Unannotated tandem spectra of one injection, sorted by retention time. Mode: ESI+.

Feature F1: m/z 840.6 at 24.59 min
strong (>30%): 211.9 211.9 212.0 212.0
medium (5-30%): 125.9 175.0 211.9 211.9 211.9 212.0 212.0 242.1 362.0 431.0 447.4 514.6 600.9
weak (<5%): 103.4 148.4 384.2 742.4

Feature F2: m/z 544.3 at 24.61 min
strong (>30%): 211.9 212.0 212.0 212.0
medium (5-30%): 63.0 68.3 69.4 71.3 71.4 77.7 77.7 89.1 98.4 98.8 103.7 105.3 188.9 199.0 204.9 211.9 211.9 211.9 212.0 223.1 229.8 284.3 468.5 508.1
weak (<5%): 59.2 63.0 68.1 214.0 215.9

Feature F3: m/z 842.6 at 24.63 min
strong (>30%): 211.9 211.9 212.0 212.0
medium (5-30%): 68.4 68.6 93.1 96.0 140.4 151.0 168.2 198.9 211.7 211.9 212.0 348.2 409.7

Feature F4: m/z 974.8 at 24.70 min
strong (>30%): 211.9 212.0
medium (5-30%): 303.5 430.9 964.7
weak (<5%): 78.3 88.6 92.0 107.7 118.4 177.3 194.2 315.1 557.9 748.0

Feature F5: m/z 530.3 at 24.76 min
strong (>30%): 212.0 212.0 359.2 530.4
medium (5-30%): 63.0 73.0 133.1 177.1 257.2 291.2 303.5 443.1 457.6 485.3 495.4
weak (<5%): 57.9 60.4 62.5 62.9 74.1 75.2 85.1 93.6 97.2 110.9 125.3 127.1 153.5 153.5 192.5 253.9 307.1 380.7 417.8 440.7 444.2

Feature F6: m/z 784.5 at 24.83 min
strong (>30%): 211.9 212.0 212.0
medium (5-30%): 56.6 59.0 60.6 65.6 65.6 65.6 65.7 65.7 69.3 71.2 71.6 73.0 73.9 115.5 120.4 171.0 192.6 203.4 206.1 209.2 211.9 211.9 220.0 253.8 262.1 266.8 278.0 282.9 303.5

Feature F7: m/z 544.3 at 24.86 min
strong (>30%): 211.8 211.8
medium (5-30%): 65.0 205.0 303.5
weak (<5%): 57.7 65.0 67.7 77.1 84.5 85.4 91.2 92.9 97.5 107.5 116.3 134.9 146.1 148.2 165.5 252.4 266.5 374.1 494.8 508.4 542.6

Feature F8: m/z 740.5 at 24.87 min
strong (>30%): 211.9 211.9 211.9 212.0 212.0
medium (5-30%): 55.6 56.0 57.3 65.6 71.2 74.7 77.8 84.8 89.4 91.8 92.5 94.7 107.5 117.0 134.0 145.7 153.6 184.6 212.0 263.0 303.4 303.5 412.4 467.4 467.9 476.1

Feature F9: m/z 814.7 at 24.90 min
strong (>30%): 211.7
medium (5-30%): 184.1 303.5
weak (<5%): 62.4 62.5 77.1 88.3 88.5 92.3 95.9 99.1 112.8 138.0 151.4 205.8 208.9 241.6 382.4 475.5 722.4 759.5

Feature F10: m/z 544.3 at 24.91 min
strong (>30%): 211.8
medium (5-30%): 211.8 303.5
weak (<5%): 57.7 62.3 67.8 70.6 70.6 70.6 73.7 73.7 79.2 80.6 84.5 88.9 94.3 96.0 107.7 135.6 142.9 167.2 185.1 190.0 305.6 353.7 426.4 536.8

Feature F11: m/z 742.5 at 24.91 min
strong (>30%): 211.9 211.9 212.0 212.0
medium (5-30%): 56.8 59.0 65.4 65.6 68.9 71.3 97.4 108.2 116.1 189.2 211.9 359.6 381.5 440.2 466.2 546.8

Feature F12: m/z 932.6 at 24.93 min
strong (>30%): 211.9 212.0 212.0
medium (5-30%): 65.6 66.7 71.3 71.4 77.6 93.4 111.2 126.9 136.4 144.6 149.4 158.8 159.1 211.9 211.9 256.8 290.3 303.5 487.2
weak (<5%): 67.1 92.5 93.1 98.3 108.9 129.3 139.2 152.0 172.9 207.2 233.7

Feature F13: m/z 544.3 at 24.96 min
strong (>30%): 211.8
medium (5-30%): 211.8 303.5
weak (<5%): 58.6 62.7 65.1 65.8 70.7 74.0 77.1 77.1 80.4 83.7 114.1 117.6 117.8 127.8 140.0 142.5 149.3 175.4

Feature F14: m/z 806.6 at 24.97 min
strong (>30%): 212.0 212.0
medium (5-30%): 63.0 63.2 65.5 66.0 68.4 71.4 74.5 91.4 93.8 103.3 123.7 149.8 154.2 158.7 172.8 197.7 225.8 231.5 303.5 350.9 410.6 418.8 516.4 530.6 636.1 731.2
weak (<5%): 71.3

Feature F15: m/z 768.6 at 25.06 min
strong (>30%): 212.0 212.0
medium (5-30%): 60.1 60.4 62.8 62.8 64.8 65.6 65.6 65.7 96.5 108.2 109.0 113.2 114.7 116.1 117.1 125.2 164.8 167.2 174.9 495.4 602.8

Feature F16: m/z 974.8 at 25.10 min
strong (>30%): 211.9 212.0 212.0
medium (5-30%): 71.3 74.4 76.9 84.9 89.9 94.6 98.5 102.0 105.1 129.2 211.9 251.2 303.5 430.9 463.4

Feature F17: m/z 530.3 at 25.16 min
strong (>30%): 211.9 212.0 212.0 212.0 359.2 530.4
medium (5-30%): 61.3 65.7 66.9 71.1 73.0 87.5 96.0 114.5 130.9 133.1 159.4 209.1 211.9 291.2 311.1 372.1 485.3 495.4
weak (<5%): 50.6 53.4 54.0 56.4 60.9 104.7 114.4 212.0

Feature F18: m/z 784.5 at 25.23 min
strong (>30%): 211.9 212.0
medium (5-30%): 68.3 68.4 211.9 211.9 227.6 562.0
weak (<5%): 64.5 65.6 67.5 68.1 68.4 72.1 85.5 95.9 97.4 110.5 131.0 167.9 252.2

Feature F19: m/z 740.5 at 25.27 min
strong (>30%): 212.0
medium (5-30%): 303.5 471.5
weak (<5%): 60.5 60.5 60.6 62.9 71.2 71.4 72.9 77.8 79.1 81.0 82.8 96.3 99.0 133.3 135.6 143.7 187.4 245.1 467.4 474.4

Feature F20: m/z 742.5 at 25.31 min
strong (>30%): 212.0 212.0
medium (5-30%): 60.5 60.5 62.4 62.8 63.0 77.7 81.3 81.4 112.8 130.3 264.8 303.5 422.6 643.2 697.8

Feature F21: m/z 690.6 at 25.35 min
strong (>30%): 212.0 212.0
medium (5-30%): 59.0 60.0 60.5 62.9 62.9 74.3 77.5 77.6 107.9 112.8 129.4 239.8 285.5 511.5 610.4 618.9 622.8 686.1
weak (<5%): 60.5 72.4

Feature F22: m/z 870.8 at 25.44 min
strong (>30%): 212.0 212.0
medium (5-30%): 71.0 71.4 85.8 123.5 303.5
weak (<5%): 60.5 61.9 62.9 63.0 63.1 63.1 65.5 71.3 78.8 79.7 91.8 122.8 135.2 155.6 179.7 734.8

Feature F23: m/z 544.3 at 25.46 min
strong (>30%): 211.8
medium (5-30%): 211.8 303.5
weak (<5%): 58.8 63.6 65.1 70.7 73.7 80.4 117.1 324.6

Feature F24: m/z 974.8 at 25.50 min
strong (>30%): 212.0 430.9
medium (5-30%): 212.0 303.5 362.9 498.9 521.2
weak (<5%): 68.2 69.3 70.2 70.5 77.7 87.2 95.6 153.3 159.7 355.6 591.7

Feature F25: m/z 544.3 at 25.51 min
strong (>30%): 211.8
medium (5-30%): 211.8 303.5
weak (<5%): 69.2 70.7 70.8 74.6 92.7 97.8 134.4 134.9 182.9 275.6 294.5 482.2

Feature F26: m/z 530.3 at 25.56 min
strong (>30%): 212.0 359.2 530.4
medium (5-30%): 73.0 74.7 89.1 133.1 165.1 172.3 177.1 212.0 257.2 291.2 303.5 472.4 485.3 495.4
weak (<5%): 54.0 65.5 65.5 65.6 65.6 72.5 72.6 80.5 95.2 124.2 170.2

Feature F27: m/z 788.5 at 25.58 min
strong (>30%): 212.0
medium (5-30%): 184.1 516.8 560.8 628.7
weak (<5%): 60.5 62.3 65.6 65.6 66.5 67.4 71.3 74.3 74.4 77.7 79.5 86.9 93.7 93.8 96.0 98.0 117.1 120.8 121.2 123.0 153.1 197.4 201.1 223.0 258.5 499.5 606.8 670.1

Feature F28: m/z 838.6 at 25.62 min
strong (>30%): 212.0 212.0 362.9 430.9
medium (5-30%): 88.9 125.8 211.4 227.0 294.9 429.0 489.7 498.9 678.3 687.2
weak (<5%): 60.5 65.6 71.3 74.1 77.7 83.7 88.6 93.8 97.6 135.3 157.8 258.8 291.3 608.0

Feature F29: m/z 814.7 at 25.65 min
strong (>30%): 212.0
medium (5-30%): 184.1 212.0 303.5
weak (<5%): 60.6 60.6 62.9 63.0 68.3 71.3 71.3 74.4 75.1 76.9 94.5 112.7 120.0 128.1 130.5 150.2 200.2 256.6 267.3 514.9 606.1 803.9

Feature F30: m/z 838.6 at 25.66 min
strong (>30%): 227.0 362.9 430.9
medium (5-30%): 61.3 61.6 65.0 65.6 67.5 73.5 75.9 76.9 92.4 108.1 129.8 167.1 185.0 250.7 480.8 498.9 622.8 712.9 762.9
weak (<5%): 63.0 64.9 70.4 73.4 101.0 172.4

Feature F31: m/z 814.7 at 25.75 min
strong (>30%): 211.7
medium (5-30%): 184.1 211.7 303.5 684.9
weak (<5%): 57.2 58.1 60.1 68.0 75.7 76.7 77.2 77.3 80.7 88.6 97.8 108.0 113.9 124.3 151.5 156.8 166.0 238.3 256.6 257.1 264.9 282.0 291.2 309.2 327.7 455.8 524.6 525.8 545.0

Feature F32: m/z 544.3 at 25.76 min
strong (>30%): 211.8 211.8
medium (5-30%): 65.2 73.7 75.6 88.6 98.2 108.7 147.9 171.4 174.7 303.5 399.8
weak (<5%): 66.1 67.1 70.8 166.0 370.3

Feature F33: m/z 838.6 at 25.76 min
strong (>30%): 227.0 362.9 430.9
medium (5-30%): 67.7 67.8 71.8 77.0 78.0 97.4 139.1 158.3 280.4 294.9 301.3 330.0 341.1 368.0 400.8 439.4 498.9 530.1 547.0 656.8 712.9
weak (<5%): 59.3 65.0 88.2 104.8 301.6

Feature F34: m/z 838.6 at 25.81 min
strong (>30%): 227.0 362.9 430.9
medium (5-30%): 62.2 65.0 65.6 67.4 79.3 79.4 80.3 80.5 84.3 85.6 95.0 108.0 109.3 111.2 114.0 131.3 137.2 139.0 142.0 155.0 165.4 204.4 288.5 294.9 375.9 498.9 570.8 712.9 713.0

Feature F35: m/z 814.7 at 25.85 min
strong (>30%): 211.7
medium (5-30%): 184.1 211.7 303.5
weak (<5%): 59.2 65.1 69.6 73.7 80.6 102.8 112.3 134.3 152.7 168.4 182.3 227.0 243.9 255.0 350.6 358.5 392.3 441.1 505.3 541.8 696.3 721.7 774.1 792.3

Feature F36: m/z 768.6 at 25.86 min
strong (>30%): 212.0 212.0
medium (5-30%): 54.0 62.8 63.0 63.7 65.6 65.7 66.8 68.3 69.7 74.4 77.8 77.8 94.1 121.6 137.0 184.9 289.2 303.5 305.3 331.7 404.5 652.9

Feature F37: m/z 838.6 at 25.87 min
strong (>30%): 227.0 362.9 430.9
medium (5-30%): 67.8 67.9 73.0 77.1 84.4 92.5 129.6 174.4 191.8 193.1 229.2 294.9 363.0 489.7 498.9 542.2 587.4 630.7 680.9 689.3 711.3 712.0
weak (<5%): 59.2 87.5 100.0 182.8

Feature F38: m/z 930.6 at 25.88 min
strong (>30%): 212.0 212.0
medium (5-30%): 65.6 81.0 87.8 103.6 121.2 130.1 153.6 232.3 244.0 279.2 303.5 469.5 478.9 518.9 680.7 702.7 747.5 748.7 770.7

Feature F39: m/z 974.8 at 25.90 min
strong (>30%): 211.9 212.0 430.9
medium (5-30%): 227.0 247.3 303.5 362.9 457.9 498.9 566.9 806.5 912.7
weak (<5%): 68.4 72.3 77.5 78.1 80.5 83.9 103.6 114.0 144.4 230.6 240.7 264.7 295.6 321.9

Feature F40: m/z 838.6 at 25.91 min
strong (>30%): 227.0 362.9 430.9
medium (5-30%): 64.6 64.8 73.0 73.7 79.1 79.6 88.0 88.4 89.0 165.0 223.2 243.6 258.0 294.9 498.9 712.9 713.0 787.1 804.7
weak (<5%): 132.7

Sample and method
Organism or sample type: Saccharomyces cerevisiae
Acquired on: Q Exactive
Material: yeast lipid extract spiked with target lipid standards
Method: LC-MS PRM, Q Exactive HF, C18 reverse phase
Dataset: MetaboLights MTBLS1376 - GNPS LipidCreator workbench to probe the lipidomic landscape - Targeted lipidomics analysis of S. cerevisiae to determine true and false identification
